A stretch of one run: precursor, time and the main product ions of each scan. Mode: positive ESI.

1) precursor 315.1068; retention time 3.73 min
{"masses": [98.9305, 104.9900, 105.9937, 110.0293, 116.9442, 134.9628, 149.0245, 150.0254, 176.9594, 182.0746, 183.0520, 185.0417, 194.9707, 292.9673],
 "heights": [17, 49, 6, 7, 8, 7, 100, 9, 14, 5, 6, 7, 6, 7]}

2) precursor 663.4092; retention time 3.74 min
{"masses": [70.0128, 183.1194, 184.1214, 211.1186, 225.0979, 229.1308, 230.1339, 239.1168, 322.1613, 323.1654, 342.2254, 407.2560, 435.2527, 439.2830],
 "heights": [14, 20, 3, 4, 3, 100, 13, 5, 30, 6, 2, 4, 4, 4]}

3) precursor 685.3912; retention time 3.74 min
{"masses": [101.0257, 115.0452, 136.0367, 229.1315, 326.1928, 337.0939, 360.1764, 429.2406, 457.2306, 461.2684, 572.3027, 573.3096, 574.3092, 685.3917],
 "heights": [1, 1, 2, 5, 2, 1, 1, 3, 1, 4, 24, 5, 2, 100]}

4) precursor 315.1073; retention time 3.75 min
{"masses": [98.9328, 104.9896, 105.9947, 116.9446, 119.0452, 144.0137, 149.0251, 150.0276, 176.9583, 185.0394, 194.9714, 212.9858, 231.0967, 292.9662],
 "heights": [17, 31, 5, 8, 6, 5, 100, 14, 7, 6, 7, 8, 4, 4]}

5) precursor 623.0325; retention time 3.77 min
{"masses": [289.9236, 331.9386, 351.9451, 393.9589, 413.9689, 415.9635, 455.9801, 457.9768, 475.9864, 477.9826, 540.0029, 541.0038, 558.0145, 623.0320],
 "heights": [6, 10, 5, 17, 13, 14, 16, 5, 19, 34, 87, 10, 32, 100]}

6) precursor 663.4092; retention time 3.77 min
{"masses": [70.0132, 183.1196, 197.1013, 211.1184, 225.0978, 229.1309, 230.1342, 239.1149, 322.1614, 323.1659, 342.2286, 407.2573, 435.2534, 439.2792],
 "heights": [9, 21, 2, 3, 3, 100, 14, 4, 36, 9, 2, 4, 6, 6]}

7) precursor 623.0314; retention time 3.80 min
{"masses": [331.9392, 351.9457, 393.9604, 413.9675, 415.9631, 455.9814, 457.9764, 475.9879, 477.9832, 478.9814, 540.0030, 541.0057, 558.0141, 623.0325],
 "heights": [10, 7, 16, 14, 12, 18, 5, 20, 34, 5, 87, 9, 26, 100]}

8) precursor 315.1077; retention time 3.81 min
{"masses": [95.0405, 98.9313, 100.9588, 104.9896, 105.9946, 120.0395, 123.0405, 144.0133, 149.0246, 150.0291, 176.9538, 183.0501, 194.9758, 241.0810],
 "heights": [5, 17, 5, 49, 6, 4, 4, 5, 100, 8, 5, 5, 5, 4]}

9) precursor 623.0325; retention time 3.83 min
{"masses": [289.9243, 331.9393, 351.9466, 353.9420, 393.9599, 413.9680, 415.9618, 455.9800, 475.9863, 477.9834, 540.0023, 541.0054, 558.0137, 623.0312],
 "heights": [6, 9, 7, 5, 14, 12, 11, 15, 20, 36, 82, 9, 31, 100]}

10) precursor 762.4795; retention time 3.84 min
{"masses": [70.0134, 183.1190, 211.1169, 212.1195, 229.1305, 230.1327, 324.1864, 353.2165, 393.2383, 421.2353, 422.2388, 439.2820, 534.3276, 535.3242],
 "heights": [8, 51, 11, 7, 100, 23, 7, 7, 11, 39, 12, 29, 15, 6]}

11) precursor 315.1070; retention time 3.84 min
{"masses": [98.9294, 104.9898, 105.9951, 109.0198, 123.0774, 134.9580, 149.0246, 150.0243, 159.0865, 176.9595, 185.0724, 194.9699, 274.9508, 292.9666],
 "heights": [13, 39, 5, 6, 4, 7, 100, 5, 4, 5, 7, 9, 4, 8]}

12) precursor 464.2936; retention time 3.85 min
{"masses": [158.0480, 159.0840, 199.1204, 209.1066, 211.1223, 213.1376, 227.1196, 227.1553, 319.2274, 337.2390, 338.2429, 412.2763, 413.2790, 430.2877],
 "heights": [16, 6, 13, 14, 9, 14, 24, 11, 28, 60, 12, 100, 18, 10]}

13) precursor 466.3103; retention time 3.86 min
{"masses": [158.0480, 159.0835, 199.1211, 209.1060, 211.1220, 213.1380, 227.1190, 227.1560, 319.2270, 320.2307, 337.2391, 338.2418, 412.2758, 413.2792],
 "heights": [19, 11, 15, 21, 11, 21, 27, 14, 36, 10, 78, 19, 100, 29]}

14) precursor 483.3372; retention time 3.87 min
{"masses": [158.0476, 199.1200, 209.1061, 213.1378, 227.1194, 227.1544, 319.2266, 320.2294, 337.2386, 338.2423, 412.2757, 413.2790, 430.2873, 431.2896],
 "heights": [10, 6, 10, 8, 14, 5, 20, 6, 53, 14, 100, 34, 18, 5]}

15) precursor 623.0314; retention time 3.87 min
{"masses": [289.9240, 331.9394, 351.9465, 353.9429, 393.9616, 413.9680, 415.9645, 455.9789, 475.9886, 477.9820, 540.0024, 541.0073, 558.0131, 623.0318],
 "heights": [5, 7, 5, 4, 15, 10, 10, 16, 17, 32, 74, 8, 26, 100]}

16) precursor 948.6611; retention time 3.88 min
{"masses": [337.2390, 412.2757, 413.2797, 414.2814, 430.2872, 431.2913, 448.2986, 449.3023, 466.3100, 467.3131, 468.3193, 488.2925, 489.2934, 931.6319],
 "heights": [7, 64, 15, 3, 73, 21, 44, 11, 100, 31, 4, 46, 6, 5]}

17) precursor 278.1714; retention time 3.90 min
{"masses": [91.0077, 105.0264, 117.0288, 155.0515, 178.0470, 179.0550, 191.0569, 192.0626, 203.0581, 204.0661, 205.0742, 218.0838, 233.1090, 278.1716],
 "heights": [43, 48, 66, 38, 24, 38, 100, 25, 24, 31, 60, 69, 80, 42]}

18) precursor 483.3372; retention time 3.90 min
{"masses": [158.0482, 199.1211, 209.1066, 213.1385, 227.1193, 227.1567, 241.1740, 319.2254, 320.2304, 337.2390, 338.2419, 412.2769, 413.2794, 430.2895],
 "heights": [12, 6, 9, 9, 15, 6, 4, 18, 5, 55, 15, 100, 32, 16]}

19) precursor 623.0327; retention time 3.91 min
{"masses": [331.9370, 351.9456, 353.9432, 393.9604, 413.9684, 415.9630, 455.9801, 457.9783, 475.9873, 477.9830, 540.0027, 541.0056, 558.0144, 623.0325],
 "heights": [5, 5, 4, 14, 9, 10, 13, 5, 16, 26, 76, 8, 29, 100]}

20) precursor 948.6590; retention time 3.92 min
{"masses": [337.2368, 412.2767, 413.2843, 430.2874, 431.2896, 448.2998, 449.3041, 466.3115, 467.3128, 468.3077, 483.3367, 488.2950, 489.2877, 544.2643],
 "heights": [6, 57, 16, 56, 16, 37, 13, 100, 32, 7, 9, 66, 8, 10]}

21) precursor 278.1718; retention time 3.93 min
{"masses": [91.0077, 105.0265, 117.0291, 155.0517, 178.0477, 179.0544, 191.0570, 192.0624, 203.0587, 204.0661, 205.0741, 218.0838, 233.1091, 278.1716],
 "heights": [47, 58, 68, 43, 27, 37, 100, 23, 28, 33, 52, 66, 80, 37]}

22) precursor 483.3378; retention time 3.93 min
{"masses": [158.0484, 199.1200, 209.1062, 213.1382, 227.1190, 227.1553, 319.2279, 320.2294, 337.2387, 338.2416, 412.2759, 413.2799, 430.2888, 431.2885],
 "heights": [9, 7, 8, 11, 12, 6, 19, 6, 56, 13, 100, 31, 14, 5]}

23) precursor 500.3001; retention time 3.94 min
{"masses": [125.9827, 135.0786, 175.1183, 208.0389, 211.1217, 215.1533, 229.1333, 321.2414, 339.2547, 340.2573, 354.1625, 464.2770, 465.2808, 466.2817],
 "heights": [40, 11, 9, 16, 11, 18, 11, 11, 43, 12, 9, 100, 27, 9]}

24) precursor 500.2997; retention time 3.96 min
{"masses": [121.0599, 125.9835, 135.0792, 201.1350, 203.1163, 208.0364, 215.1541, 229.1338, 321.2428, 339.2558, 340.2599, 464.2774, 465.2794, 466.2790],
 "heights": [10, 42, 12, 12, 9, 17, 20, 10, 18, 42, 13, 100, 29, 10]}

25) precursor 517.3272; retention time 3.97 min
{"masses": [125.9828, 135.0797, 147.9688, 170.0356, 208.0339, 215.1552, 229.1315, 339.2550, 340.2586, 354.1628, 382.1995, 464.2773, 465.2798, 486.2592],
 "heights": [13, 7, 18, 5, 7, 15, 9, 26, 5, 9, 6, 100, 19, 11]}

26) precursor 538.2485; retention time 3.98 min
{"masses": [129.0641, 132.0641, 175.0036, 303.1096, 394.9139, 443.1800, 451.2337, 502.2308, 520.2377, 536.2150, 538.2425],
 "heights": [6, 6, 6, 5, 8, 11, 8, 11, 22, 8, 100]}

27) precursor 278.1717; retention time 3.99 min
{"masses": [91.0080, 105.0268, 117.0292, 155.0519, 178.0477, 179.0549, 191.0572, 192.0639, 203.0596, 204.0656, 205.0747, 218.0845, 233.1093, 278.1709],
 "heights": [49, 67, 72, 35, 33, 31, 100, 29, 28, 31, 53, 68, 92, 33]}

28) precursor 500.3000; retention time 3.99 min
{"masses": [125.9834, 161.0986, 177.0955, 203.1229, 208.0375, 215.1541, 243.1870, 321.2474, 328.1349, 339.2521, 340.2626, 426.2933, 464.2771, 465.2790],
 "heights": [37, 15, 9, 11, 20, 17, 9, 10, 9, 49, 15, 13, 100, 26]}

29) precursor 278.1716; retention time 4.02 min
{"masses": [91.0076, 105.0267, 117.0289, 155.0509, 178.0461, 179.0548, 191.0567, 192.0620, 203.0570, 204.0648, 205.0731, 218.0833, 233.1091, 278.1700],
 "heights": [49, 59, 67, 55, 37, 37, 100, 29, 28, 28, 51, 75, 86, 38]}

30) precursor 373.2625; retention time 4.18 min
{"masses": [119.0451, 133.0640, 145.0654, 159.0840, 185.1032, 199.1201, 213.1382, 227.1551, 239.1567, 245.1315, 254.1817, 273.1670, 355.2507, 356.2547],
 "heights": [10, 9, 18, 14, 9, 15, 21, 14, 13, 14, 20, 9, 100, 21]}

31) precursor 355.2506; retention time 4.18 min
{"masses": [107.0433, 119.0450, 131.0471, 133.0637, 145.0650, 147.0816, 159.0832, 161.1000, 173.1015, 185.1024, 213.1395, 247.1471, 261.1654, 355.2527],
 "heights": [27, 71, 22, 34, 39, 33, 39, 21, 23, 26, 34, 21, 23, 100]}

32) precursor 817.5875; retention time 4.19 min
{"masses": [245.1317, 259.1512, 261.1637, 313.2035, 319.2269, 337.2383, 338.2410, 355.2504, 356.2531, 357.2563, 373.2622, 374.2667, 375.2668, 391.2713],
 "heights": [2, 1, 1, 1, 2, 4, 1, 100, 27, 4, 58, 14, 2, 3]}

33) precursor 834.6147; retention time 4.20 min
{"masses": [337.2437, 355.2504, 356.2567, 357.2597, 373.2605, 374.1761, 374.2678, 391.2720, 426.3134, 427.3188, 431.2686, 432.2755, 449.2817, 801.5792],
 "heights": [2, 100, 18, 3, 87, 2, 25, 11, 32, 11, 45, 5, 3, 2]}

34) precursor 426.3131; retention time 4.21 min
{"masses": [145.0670, 147.0822, 159.0843, 161.0970, 199.1208, 213.1380, 241.1727, 245.1337, 247.1452, 337.2396, 355.2507, 356.2549, 357.2560, 373.2597],
 "heights": [5, 4, 6, 5, 4, 11, 4, 7, 4, 5, 100, 26, 5, 9]}

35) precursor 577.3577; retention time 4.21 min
{"masses": [86.0479, 120.0410, 157.0978, 185.0989, 203.1131, 234.1256, 235.1286, 262.1233, 263.1255, 316.2091, 355.2498, 375.2178, 376.2161, 494.2769],
 "heights": [9, 66, 17, 20, 15, 100, 22, 91, 16, 9, 6, 20, 9, 11]}

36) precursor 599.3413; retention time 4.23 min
{"masses": [166.0340, 355.2532, 414.1878, 415.2110, 416.2183, 440.2480, 447.2272, 453.2549, 486.2515, 487.2509, 505.1972, 561.2780, 597.3260, 599.3392],
 "heights": [5, 5, 8, 9, 5, 5, 5, 5, 55, 20, 5, 5, 14, 100]}

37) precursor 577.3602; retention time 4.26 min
{"masses": [86.0489, 120.0401, 132.0667, 185.0995, 203.1117, 234.1247, 235.1276, 262.1244, 263.1303, 337.0924, 375.2196, 376.2198, 493.2672, 494.2763],
 "heights": [18, 85, 8, 16, 22, 95, 17, 100, 17, 10, 12, 9, 8, 12]}

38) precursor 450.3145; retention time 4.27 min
{"masses": [135.0792, 147.0817, 158.0478, 159.0842, 161.1000, 201.1370, 211.1206, 215.1531, 229.1356, 321.2429, 339.2549, 340.2592, 414.2915, 415.2958],
 "heights": [19, 20, 19, 16, 18, 16, 16, 27, 18, 35, 65, 19, 100, 27]}

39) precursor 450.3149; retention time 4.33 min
{"masses": [107.0422, 121.0628, 149.0959, 158.0482, 161.0992, 177.0951, 201.1358, 211.1222, 215.1541, 321.2416, 339.2535, 340.2559, 414.2917, 415.2958],
 "heights": [18, 19, 18, 41, 25, 20, 28, 29, 43, 70, 67, 30, 100, 33]}

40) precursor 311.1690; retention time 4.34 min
{"masses": [83.0005, 104.9901, 111.0018, 125.0189, 135.0811, 149.0251, 153.0197, 181.0191, 181.0945, 191.0794, 209.0908, 210.0938, 237.0904, 238.0901],
 "heights": [2, 3, 5, 2, 2, 3, 22, 3, 5, 21, 100, 9, 17, 3]}

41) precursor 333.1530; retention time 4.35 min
{"masses": [104.9492, 104.9892, 120.0424, 149.0242, 150.0273, 190.9284, 215.9678, 292.9679, 333.1542],
 "heights": [3, 34, 2, 100, 14, 2, 3, 5, 22]}

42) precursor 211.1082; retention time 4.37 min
{"masses": [68.9458, 70.0138, 86.9604, 97.9936, 112.9818, 125.9939, 127.0007, 138.0882, 169.0423, 170.8815, 211.1075],
 "heights": [8, 7, 12, 5, 9, 12, 6, 5, 5, 5, 100]}

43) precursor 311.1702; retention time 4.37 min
{"masses": [98.9298, 133.0622, 153.0210, 167.0283, 185.0413, 186.0461, 191.0764, 209.0914, 210.0957, 213.0393, 237.0873, 248.0970, 266.1095, 267.1061],
 "heights": [9, 7, 27, 19, 47, 9, 11, 100, 9, 8, 14, 7, 14, 7]}

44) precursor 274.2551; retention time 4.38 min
{"masses": [70.0147, 88.0284, 89.0250, 102.0476, 106.0437, 116.9444, 134.9610, 137.0579, 194.9677, 216.0310, 231.2296, 235.1475, 256.2416, 274.2558],
 "heights": [5, 10, 4, 4, 20, 4, 5, 4, 5, 4, 5, 4, 19, 100]}

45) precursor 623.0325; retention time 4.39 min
{"masses": [269.9167, 331.9388, 351.9471, 393.9605, 413.9672, 415.9644, 455.9797, 457.9786, 475.9876, 477.9840, 540.0028, 541.0061, 558.0141, 623.0327],
 "heights": [4, 11, 6, 19, 11, 13, 14, 7, 21, 33, 85, 8, 25, 100]}

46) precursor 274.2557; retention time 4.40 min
{"masses": [88.0259, 98.9303, 105.0243, 106.0415, 212.9794, 230.2229, 256.2471, 274.2550],
 "heights": [9, 5, 5, 8, 5, 9, 18, 100]}

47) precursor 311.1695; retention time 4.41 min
{"masses": [104.9887, 107.0465, 116.9437, 135.0094, 153.0226, 167.0312, 182.0963, 185.0435, 191.0795, 209.0903, 210.0930, 237.0885, 254.2248, 266.1084],
 "heights": [7, 6, 10, 7, 15, 8, 7, 7, 15, 100, 8, 7, 6, 7]}

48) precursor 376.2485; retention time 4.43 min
{"masses": [125.0312, 208.1185, 209.1030, 218.1039, 219.0890, 274.1714, 275.1562, 292.1844, 293.1704, 294.1724, 302.1700, 303.1734, 358.2371, 376.2488],
 "heights": [3, 6, 16, 7, 2, 2, 8, 28, 13, 2, 26, 6, 3, 100]}

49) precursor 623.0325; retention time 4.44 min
{"masses": [289.9244, 331.9404, 351.9463, 393.9620, 413.9679, 415.9646, 455.9796, 457.9751, 475.9876, 477.9831, 540.0032, 541.0064, 558.0142, 623.0325],
 "heights": [4, 7, 5, 16, 10, 12, 9, 4, 16, 32, 77, 8, 28, 100]}

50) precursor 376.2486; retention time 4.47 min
{"masses": [125.0338, 126.0142, 208.1176, 209.1020, 210.1043, 218.1040, 219.1058, 275.1559, 292.1847, 293.1683, 302.1684, 303.1731, 358.2407, 376.2483],
 "heights": [2, 2, 6, 22, 2, 6, 2, 10, 31, 17, 32, 6, 3, 100]}

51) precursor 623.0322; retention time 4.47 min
{"masses": [289.9248, 331.9381, 351.9483, 353.9401, 393.9601, 413.9682, 415.9622, 455.9827, 475.9879, 477.9824, 540.0023, 541.0051, 558.0139, 623.0321],
 "heights": [4, 7, 5, 4, 15, 11, 12, 16, 15, 30, 79, 10, 31, 100]}

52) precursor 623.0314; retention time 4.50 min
{"masses": [262.1608, 290.1569, 331.9385, 393.9622, 413.9661, 415.9629, 455.9791, 475.9876, 477.9826, 514.2856, 540.0031, 541.0075, 558.0146, 623.0315],
 "heights": [9, 14, 7, 14, 9, 9, 12, 17, 28, 12, 81, 9, 25, 100]}

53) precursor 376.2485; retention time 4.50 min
{"masses": [125.0310, 126.0171, 208.1192, 209.1018, 210.0881, 218.1018, 219.1049, 275.1579, 292.1850, 293.1698, 302.1699, 303.1748, 358.2386, 376.2493],
 "heights": [3, 2, 4, 16, 3, 6, 3, 8, 31, 13, 28, 6, 3, 100]}

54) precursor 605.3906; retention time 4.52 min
{"masses": [86.0484, 120.0405, 121.0439, 132.0639, 157.1003, 185.0990, 203.1123, 262.1599, 263.1633, 290.1575, 291.1608, 316.2082, 403.2501, 404.2530],
 "heights": [14, 79, 7, 7, 12, 15, 17, 100, 18, 88, 18, 5, 18, 5]}

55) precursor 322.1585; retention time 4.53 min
{"masses": [86.0485, 120.0438, 175.0413, 216.0880, 218.0249, 220.0413, 224.0761, 238.0513, 245.0399, 263.0471, 272.1099, 281.1144, 313.1073, 322.1589],
 "heights": [87, 38, 99, 79, 42, 77, 75, 86, 74, 61, 53, 57, 37, 100]}

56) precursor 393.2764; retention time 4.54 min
{"masses": [125.0309, 146.9704, 148.9888, 209.1034, 218.1007, 275.1586, 292.1826, 293.1716, 294.1840, 302.1693, 358.2402, 376.2483, 377.2511, 378.2655],
 "heights": [2, 2, 2, 4, 2, 3, 10, 5, 3, 13, 2, 100, 23, 2]}

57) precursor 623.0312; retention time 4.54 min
{"masses": [120.0406, 262.1599, 290.1573, 393.9609, 403.2516, 413.9693, 415.9635, 455.9820, 475.9898, 477.9839, 514.2855, 540.0030, 558.0140, 623.0312],
 "heights": [14, 24, 32, 17, 9, 11, 13, 12, 20, 31, 37, 81, 25, 100]}

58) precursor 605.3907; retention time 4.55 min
{"masses": [86.0490, 120.0407, 121.0436, 132.0630, 157.0998, 185.0995, 203.1122, 262.1604, 263.1641, 290.1573, 291.1599, 316.2064, 403.2505, 404.2519],
 "heights": [14, 79, 7, 8, 16, 15, 20, 94, 15, 100, 17, 7, 17, 5]}

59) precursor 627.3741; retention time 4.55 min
{"masses": [343.1497, 397.2364, 414.1927, 415.2000, 443.2432, 468.2757, 514.2851, 515.2872, 516.2864, 527.2765, 528.2900, 567.3130, 624.0310, 627.3738],
 "heights": [1, 2, 4, 1, 9, 5, 46, 15, 2, 4, 1, 2, 8, 100]}

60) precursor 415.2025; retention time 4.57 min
{"masses": [70.0121, 91.0063, 105.0285, 107.0429, 119.0450, 120.0525, 135.0459, 350.1715, 413.2549],
 "heights": [6, 7, 6, 18, 100, 6, 27, 5, 6]}

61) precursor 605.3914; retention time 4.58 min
{"masses": [86.0487, 120.0405, 121.0452, 132.0634, 157.0999, 185.0990, 203.1125, 244.1458, 262.1601, 263.1635, 290.1578, 291.1613, 316.2077, 403.2487],
 "heights": [18, 86, 9, 5, 12, 16, 21, 6, 100, 17, 98, 19, 5, 17]}

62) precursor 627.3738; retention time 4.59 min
{"masses": [330.1498, 397.2368, 414.1932, 415.1938, 443.2453, 468.2760, 496.2755, 514.2851, 515.2879, 516.2897, 527.2739, 624.0333, 625.3561, 627.3734],
 "heights": [2, 3, 3, 2, 7, 4, 2, 40, 14, 2, 3, 9, 9, 100]}

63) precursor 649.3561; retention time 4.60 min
{"masses": [176.0371, 335.1527, 335.2097, 337.0929, 338.0975, 364.1467, 368.1754, 437.1831, 506.2881, 549.2645, 550.2578, 551.2607, 647.3411, 649.3549],
 "heights": [7, 8, 10, 56, 19, 9, 5, 7, 5, 31, 8, 5, 5, 100]}

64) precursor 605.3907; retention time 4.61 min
{"masses": [86.0483, 120.0403, 121.0440, 157.1008, 185.0987, 189.0938, 203.1124, 244.1413, 262.1601, 263.1635, 290.1576, 291.1604, 304.1744, 403.2518],
 "heights": [21, 94, 7, 15, 9, 6, 24, 6, 100, 20, 97, 14, 9, 19]}

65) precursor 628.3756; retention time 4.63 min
{"masses": [86.0499, 120.0402, 166.0625, 290.1541, 329.1602, 337.0864, 513.2991, 514.2888, 515.2942, 568.3144, 625.0280, 625.3500, 626.3696, 628.3763],
 "heights": [22, 41, 16, 17, 16, 12, 13, 86, 25, 12, 21, 39, 34, 100]}

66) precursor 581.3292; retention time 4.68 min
{"masses": [351.1918, 397.1998, 398.1995, 422.2334, 423.2373, 450.2285, 467.2608, 468.2410, 469.2444, 470.2473, 581.3299],
 "heights": [1, 5, 1, 2, 1, 1, 1, 24, 7, 1, 100]}

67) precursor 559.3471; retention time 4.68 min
{"masses": [86.0484, 120.0404, 157.1006, 185.0993, 216.1128, 234.1255, 244.1117, 259.1599, 262.1234, 263.1274, 287.1567, 375.2164, 418.2615, 446.2576],
 "heights": [17, 35, 15, 15, 38, 50, 21, 23, 100, 18, 15, 59, 25, 19]}

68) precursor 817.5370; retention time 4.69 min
{"masses": [256.2094, 257.2102, 272.1078, 284.2035, 346.2216, 367.2501, 433.2538, 436.2741, 454.2868, 534.3138, 537.3247, 555.3281, 581.3316, 582.3336],
 "heights": [54, 25, 39, 44, 22, 36, 23, 22, 20, 40, 20, 21, 100, 41]}

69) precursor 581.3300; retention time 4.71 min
{"masses": [284.1086, 351.1913, 379.1862, 397.2003, 398.1596, 398.2037, 422.2343, 423.2357, 450.2314, 467.2587, 468.2408, 469.2441, 470.2457, 581.3295],
 "heights": [1, 2, 1, 7, 1, 2, 2, 1, 1, 1, 29, 8, 1, 100]}

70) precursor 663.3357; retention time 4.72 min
{"masses": [364.1488, 365.1519, 368.1826, 369.1821, 436.2075, 440.2451, 441.2480, 468.2445, 533.2305, 534.2296, 581.3297, 582.3309, 603.3103, 604.3146],
 "heights": [100, 24, 38, 9, 6, 73, 24, 4, 25, 6, 54, 12, 63, 25]}

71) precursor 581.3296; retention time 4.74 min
{"masses": [284.1071, 338.1924, 351.1905, 397.1988, 398.1572, 398.2041, 422.2333, 423.2316, 450.2308, 467.2564, 468.2415, 469.2436, 470.2435, 581.3303],
 "heights": [1, 1, 3, 10, 1, 2, 2, 1, 1, 1, 33, 10, 1, 100]}

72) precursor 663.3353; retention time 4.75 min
{"masses": [364.1498, 365.1545, 368.1848, 369.1897, 436.2108, 440.2456, 441.2498, 531.2462, 533.2288, 534.2373, 581.3357, 582.3381, 603.3103, 604.3157],
 "heights": [100, 20, 31, 8, 9, 59, 21, 7, 18, 7, 38, 9, 61, 26]}

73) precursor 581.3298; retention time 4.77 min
{"masses": [266.0948, 284.1049, 338.1924, 351.1902, 352.1955, 397.1994, 398.2031, 422.2330, 450.2326, 467.2570, 468.2411, 469.2444, 470.2455, 581.3298],
 "heights": [1, 1, 1, 3, 1, 8, 1, 2, 1, 2, 32, 10, 1, 100]}

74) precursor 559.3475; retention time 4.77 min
{"masses": [86.0492, 120.0409, 157.1003, 185.0984, 216.1125, 234.1264, 244.1113, 259.1596, 262.1234, 263.1266, 287.1580, 375.2169, 418.2612, 446.2585],
 "heights": [16, 42, 16, 16, 39, 60, 22, 25, 100, 18, 15, 45, 21, 16]}

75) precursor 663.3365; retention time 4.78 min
{"masses": [364.1497, 365.1517, 368.1809, 369.1900, 436.2118, 440.2439, 441.2489, 533.2313, 534.2391, 581.3331, 582.3303, 583.3373, 603.3129, 604.3182],
 "heights": [100, 24, 28, 10, 7, 72, 26, 23, 8, 36, 19, 4, 62, 21]}

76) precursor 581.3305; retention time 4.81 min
{"masses": [268.9852, 337.0929, 338.1882, 351.1922, 397.1970, 398.2007, 398.2365, 422.2359, 468.2421, 469.2480, 581.3294],
 "heights": [1, 3, 2, 3, 8, 1, 2, 3, 28, 7, 100]}

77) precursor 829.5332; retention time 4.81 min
{"masses": [215.1137, 245.1651, 258.0885, 276.1003, 282.2241, 284.1412, 310.2222, 311.2226, 433.2604, 520.2929, 549.3233, 567.3387, 568.3389, 680.4278],
 "heights": [26, 32, 36, 24, 48, 20, 100, 25, 18, 40, 25, 40, 21, 23]}

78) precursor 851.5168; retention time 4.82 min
{"masses": [104.9480, 132.9489, 626.3617, 738.4274, 848.0215, 851.5156],
 "heights": [2, 2, 2, 4, 2, 100]}

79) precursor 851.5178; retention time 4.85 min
{"masses": [397.2146, 595.3439, 596.3395, 738.4205, 813.4960, 848.5173, 848.5871, 849.5256, 851.5193],
 "heights": [6, 6, 7, 6, 6, 19, 5, 16, 100]}

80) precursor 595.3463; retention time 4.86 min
{"masses": [298.1229, 365.2072, 393.2054, 411.2168, 412.2195, 436.2504, 437.2538, 481.2642, 482.2564, 483.2616, 484.2643, 511.2438, 593.3331, 595.3461],
 "heights": [1, 3, 1, 8, 2, 2, 1, 1, 26, 7, 1, 1, 1, 100]}

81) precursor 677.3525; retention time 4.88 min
{"masses": [364.1491, 365.1519, 368.1830, 369.1902, 450.2298, 454.2609, 455.2648, 533.2316, 534.2339, 595.3466, 596.3467, 617.3315, 618.3320, 619.3381],
 "heights": [100, 18, 29, 6, 4, 68, 18, 24, 7, 48, 19, 54, 19, 6]}

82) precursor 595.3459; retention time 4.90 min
{"masses": [365.2104, 379.2262, 411.2178, 412.2166, 425.2321, 436.2519, 437.2464, 464.2501, 481.2764, 482.2576, 483.2598, 484.2605, 496.2672, 595.3459],
 "heights": [1, 1, 5, 1, 1, 2, 1, 1, 1, 34, 7, 2, 1, 100]}

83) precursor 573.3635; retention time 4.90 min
{"masses": [86.0487, 120.0404, 230.1307, 244.1478, 245.1438, 248.1424, 259.1597, 262.1597, 276.1408, 290.1576, 291.1584, 389.2317, 432.2771, 460.2728],
 "heights": [33, 95, 23, 36, 24, 30, 20, 76, 68, 100, 24, 29, 36, 37]}

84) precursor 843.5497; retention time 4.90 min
{"masses": [86.0482, 215.1133, 245.1642, 272.1048, 282.2259, 310.2218, 393.2654, 411.2752, 433.2588, 462.2906, 480.3020, 534.3093, 563.3423, 581.3530],
 "heights": [23, 22, 33, 38, 65, 100, 55, 31, 27, 22, 36, 42, 40, 38]}

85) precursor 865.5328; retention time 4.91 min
{"masses": [595.3446, 596.3474, 635.3083, 636.3221, 665.3187, 709.3498, 752.4456, 753.4459, 795.4711, 796.4625, 825.4762, 826.4794, 863.4865, 865.5330],
 "heights": [3, 2, 3, 2, 3, 2, 6, 2, 2, 1, 8, 3, 6, 100]}

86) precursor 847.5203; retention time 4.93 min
{"masses": [86.0494, 282.2268, 284.1414, 310.2216, 311.2317, 385.1971, 394.2620, 535.3162, 563.3422, 595.3530, 693.3821, 734.4347, 735.4449, 847.5226],
 "heights": [1, 3, 1, 3, 1, 1, 1, 1, 2, 1, 1, 7, 2, 100]}

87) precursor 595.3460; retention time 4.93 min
{"masses": [128.9143, 280.1074, 298.1261, 365.2121, 379.2176, 398.1621, 411.2186, 412.2161, 436.2508, 481.2714, 482.2580, 483.2593, 484.2659, 595.3464],
 "heights": [1, 1, 2, 3, 1, 1, 5, 1, 2, 1, 24, 10, 1, 100]}

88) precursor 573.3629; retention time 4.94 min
{"masses": [120.0400, 157.1001, 185.0982, 230.1299, 245.1452, 248.1421, 258.1281, 259.1604, 262.1594, 276.1405, 290.1570, 389.2349, 432.2774, 460.2761],
 "heights": [81, 28, 22, 47, 18, 67, 27, 27, 27, 100, 35, 68, 25, 29]}

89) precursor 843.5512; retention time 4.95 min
{"masses": [215.1123, 245.1624, 272.1078, 282.2246, 310.2209, 385.2000, 393.2661, 411.2747, 433.2586, 480.3040, 534.3093, 563.3444, 581.3485, 694.4448],
 "heights": [24, 32, 30, 100, 74, 22, 74, 33, 23, 42, 45, 41, 45, 34]}

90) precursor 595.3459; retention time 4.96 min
{"masses": [245.0934, 337.0921, 365.2007, 379.2259, 411.2192, 412.2246, 436.2533, 437.2502, 465.2436, 481.2731, 482.2566, 483.2610, 484.2672, 595.3469],
 "heights": [1, 2, 3, 2, 4, 2, 2, 1, 1, 1, 35, 11, 3, 100]}

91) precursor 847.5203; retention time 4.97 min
{"masses": [86.0487, 187.1178, 272.1040, 282.2247, 283.2278, 284.1385, 284.2410, 310.2222, 393.2666, 534.3088, 565.3600, 583.3590, 734.4250, 847.5229],
 "heights": [4, 4, 6, 5, 4, 4, 4, 5, 4, 6, 6, 5, 6, 100]}

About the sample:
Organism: Photobacterium galatheae
Acquired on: impact HD
Preparation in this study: Culture extracts by C18 SPE, resuspended in 80% methanol with amitriptyline standard; UltiMate 3000 UPLC, Kinetex C18 column (50x2.1 mm), Maxis Q-TOF, ESI positive, 5-100% acetonitrile gradient.
This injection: extract: methanol; setting: growth temperature 28 C; strain: DSM 100496; medium: DSMZ medium 1
Study: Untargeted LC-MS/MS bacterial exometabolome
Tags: Natural products
MassIVE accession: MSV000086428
